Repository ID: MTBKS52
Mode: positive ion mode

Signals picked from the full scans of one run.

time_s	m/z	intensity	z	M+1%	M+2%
1066	559.513	2.7e1	-	-	-
1066	401.951	2.7e1	-	-	-
1066	406.330	1.8e1	-	-	-
1066	605.909	1.5e1	-	-	-
1068	630.794	8.6e0	-	-	-
1069	179.002	3.1e1	-	-	-
1070	138.977	4.4e1	-	-	-
1070	389.821	2.6e1	-	-	-
1072	171.996	4.4e1	-	-	-
1072	458.748	2.4e1	-	-	-
1073	341.824	3.5e1	-	-	-
1073	174.959	1.9e1	-	-	-
1073	314.824	2.2e1	-	-	-
1073	564.679	9.1e0	-	-	-
1074	114.970	3.5e1	-	-	-
1074	434.728	2.3e1	-	-	-
1074	180.995	2.4e1	-	-	-
1074	387.824	1.7e1	-	-	-
1074	129.955	1.3e1	-	-	-
1074	477.730	1.1e1	-	-	-
1075	110.524	4.4e1	-	-	-
1075	112.967	3.8e1	-	-	-
1075	126.976	2.2e1	-	-	-
1075	153.960	2.0e1	-	-	-
1075	148.970	7.8e0	-	-	-
1076	125.477	1.6e1	-	-	-
1076	112.525	1.0e1	-	-	-
1076	102.514	9.1e0	-	-	-
1076	313.926	8.1e0	-	-	-
1076	299.910	4.0e1	-	-	-
1076	102.013	6.7e0	-	-	-
1077	512.836	2.9e1	1	41	-
1077	172.001	4.4e1	-	-	-
1077	112.961	3.9e1	-	-	-
1077	180.998	2.4e1	-	-	-
1077	294.867	2.1e1	-	-	-
1077	148.480	1.4e1	-	-	-
1077	318.958	1.0e1	-	-	-
1077	492.824	1.0e1	-	-	-
1078	153.008	2.6e1	-	-	-
